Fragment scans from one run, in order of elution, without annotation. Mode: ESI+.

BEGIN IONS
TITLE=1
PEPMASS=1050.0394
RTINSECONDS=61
129.0521 100
130.0537 23
131.0618 10
798.8684 12
836.2515 11
852.7686 8
867.3301 12
943.9819 11
944.0312 13
1005.9752 14
END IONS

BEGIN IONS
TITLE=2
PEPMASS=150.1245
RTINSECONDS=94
91.0545 13
119.0803 18
119.9745 14
120.0867 26
132.0823 15
134.0961 64
135.1033 100
136.1059 13
136.1268 13
150.1268 31
END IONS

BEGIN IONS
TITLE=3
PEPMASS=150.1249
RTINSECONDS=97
118.0640 9
120.0781 13
121.0854 11
122.0983 9
126.9706 8
130.9777 10
134.0961 51
135.1054 100
136.1037 17
150.1236 22
END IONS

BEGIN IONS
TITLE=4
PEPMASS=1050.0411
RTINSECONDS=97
113.0222 11
119.0087 9
129.0511 100
130.0597 10
748.9971 10
829.7552 12
922.0107 9
925.0104 8
944.0065 6
1005.9846 8
END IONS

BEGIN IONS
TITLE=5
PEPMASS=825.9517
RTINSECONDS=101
521.8372 100
547.0383 66
570.8729 81
581.9818 74
618.7989 72
619.7052 74
720.0660 66
761.7130 96
805.3832 68
822.0106 68
END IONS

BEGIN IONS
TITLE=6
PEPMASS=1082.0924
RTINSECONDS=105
116.0593 12
122.0565 14
144.0797 100
145.0835 12
158.0813 13
158.9608 13
161.1051 64
162.1086 18
898.8622 11
920.4038 14
END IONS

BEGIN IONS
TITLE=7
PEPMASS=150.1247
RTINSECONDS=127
92.0457 10
107.0851 10
108.0821 12
108.8947 12
110.0357 9
118.0689 12
120.0841 28
132.0822 10
134.0972 29
135.1034 100
END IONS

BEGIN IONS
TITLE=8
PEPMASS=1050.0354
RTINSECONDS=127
107.9725 13
127.0759 9
129.0513 100
130.0563 16
307.2496 10
749.0618 7
803.9608 6
944.0090 11
944.9937 10
1005.9583 7
END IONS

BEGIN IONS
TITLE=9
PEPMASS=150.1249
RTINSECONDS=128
102.0347 16
104.0041 13
107.0707 14
108.0800 15
118.0711 16
122.0960 12
133.9828 15
134.0971 44
135.1049 100
136.0988 12
END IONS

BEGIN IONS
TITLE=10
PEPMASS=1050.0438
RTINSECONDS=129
123.0743 12
127.0714 14
129.0521 100
130.0545 34
804.0623 9
806.5924 10
817.9247 12
873.1180 11
943.9918 25
944.9824 20
END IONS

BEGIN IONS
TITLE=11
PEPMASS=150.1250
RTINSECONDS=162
93.0702 22
104.0103 13
105.0562 12
105.0725 13
108.0843 12
118.0670 13
120.0817 32
122.0983 16
134.0952 47
135.1033 100
END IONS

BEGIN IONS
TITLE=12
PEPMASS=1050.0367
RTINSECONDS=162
129.0534 100
130.0569 14
130.9344 14
569.5146 18
868.0692 9
887.8408 10
890.4399 16
905.6117 16
908.7227 14
947.0392 12
END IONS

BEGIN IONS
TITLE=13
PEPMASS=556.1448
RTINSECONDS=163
136.0612 100
137.0654 19
197.0199 9
207.0727 9
226.1895 9
234.1023 9
279.1379 10
303.2167 11
333.0649 9
442.8668 9
END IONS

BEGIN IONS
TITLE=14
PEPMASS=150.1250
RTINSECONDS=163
91.0529 11
103.0606 12
109.0880 14
120.0805 38
134.0963 100
135.1041 83
136.1074 23
136.1339 12
148.1148 12
150.1263 35
END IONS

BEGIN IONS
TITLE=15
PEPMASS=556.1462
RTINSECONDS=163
61.0216 10
136.0621 100
137.0675 15
207.0718 10
226.0877 9
264.0913 9
265.1078 10
326.1855 10
408.7676 11
420.4011 9
END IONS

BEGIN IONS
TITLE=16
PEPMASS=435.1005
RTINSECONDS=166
100.9442 17
136.0608 100
155.1178 16
198.1612 14
216.0843 16
226.1535 16
239.0580 15
268.9908 17
287.0703 14
321.9044 16
END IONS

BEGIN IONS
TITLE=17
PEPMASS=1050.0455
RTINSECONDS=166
129.0529 100
130.0581 31
397.1386 10
647.6789 9
890.7961 18
894.9468 11
929.8895 9
944.0062 13
1024.0006 12
1037.4307 11
END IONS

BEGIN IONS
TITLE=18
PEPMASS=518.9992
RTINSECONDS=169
324.6954 24
381.1998 29
433.4811 32
442.4836 41
451.5077 66
480.4841 53
498.4981 30
498.9936 34
507.5059 100
517.3093 25
END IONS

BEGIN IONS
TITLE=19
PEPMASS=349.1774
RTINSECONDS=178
110.0963 13
120.0834 13
154.0390 12
166.0538 12
203.0288 12
256.1601 12
266.2267 12
283.3396 12
285.1783 14
349.1803 100
END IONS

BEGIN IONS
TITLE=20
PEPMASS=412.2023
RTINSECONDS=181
128.0381 13
128.1057 12
133.0999 14
147.0800 14
173.0188 14
184.0721 100
185.0776 15
379.3295 15
384.2446 12
404.2656 14
END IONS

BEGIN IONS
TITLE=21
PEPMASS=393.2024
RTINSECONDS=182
130.1137 9
147.9817 9
149.0253 27
161.0503 10
187.1409 10
309.0386 11
319.1396 10
320.9839 10
324.2582 10
393.2073 100
END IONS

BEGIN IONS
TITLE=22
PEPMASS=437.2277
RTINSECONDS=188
102.0549 12
144.0809 13
164.9145 12
185.1019 13
210.1252 13
213.9795 13
220.0982 12
224.1259 12
283.0851 12
437.2332 100
END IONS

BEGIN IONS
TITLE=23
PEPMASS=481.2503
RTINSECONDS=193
114.9515 71
129.1001 100
198.1361 82
327.7149 65
364.1090 66
373.4454 71
376.0227 72
474.1887 73
479.2240 64
479.3903 69
END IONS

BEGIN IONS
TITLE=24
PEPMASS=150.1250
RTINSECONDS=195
94.0653 8
105.0703 8
120.0803 48
122.0278 9
122.0982 8
131.0710 10
134.0955 85
135.1038 100
136.1036 22
150.1265 18
END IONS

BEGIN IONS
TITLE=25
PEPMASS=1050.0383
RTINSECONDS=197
127.0693 15
129.0525 100
130.0614 17
147.0583 12
793.1470 14
844.0332 10
944.0037 13
977.9458 11
992.3875 13
1005.9880 14
END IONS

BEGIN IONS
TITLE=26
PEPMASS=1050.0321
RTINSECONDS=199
123.9414 15
129.0530 100
130.0582 15
131.0579 20
349.8699 19
825.6562 14
874.9667 11
890.1016 13
943.9735 11
1004.9471 15
END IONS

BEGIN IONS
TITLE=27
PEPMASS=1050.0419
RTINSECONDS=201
129.0532 100
131.0552 14
252.0805 14
596.1396 12
862.7767 13
918.1599 13
936.2058 8
943.9852 13
976.6831 12
1006.0198 15
END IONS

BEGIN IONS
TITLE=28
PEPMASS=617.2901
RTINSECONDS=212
159.0947 100
160.1048 58
350.6636 55
405.1227 57
407.2164 68
415.2353 88
474.2238 68
477.7146 64
534.7744 55
543.2639 85
END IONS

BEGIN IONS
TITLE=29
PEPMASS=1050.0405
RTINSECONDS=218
121.0822 16
129.0518 100
203.0629 15
245.0865 16
391.1859 15
1018.9691 17
1041.7230 18
1047.5699 16
1047.8792 21
1047.9822 21
END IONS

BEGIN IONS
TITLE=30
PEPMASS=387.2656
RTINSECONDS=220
99.0417 19
124.9894 20
130.0501 18
178.1199 75
179.1026 18
196.1298 20
205.1301 100
341.2355 20
354.8645 19
385.2126 21
END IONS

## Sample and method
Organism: Acropora yongei
MS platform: maXis
Study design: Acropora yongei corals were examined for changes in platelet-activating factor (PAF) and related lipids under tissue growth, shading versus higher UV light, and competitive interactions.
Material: coral tissue extract
Extract: 70% methanol
Method: C18 UPLC, positive ESI, maXis Q-TOF
Project: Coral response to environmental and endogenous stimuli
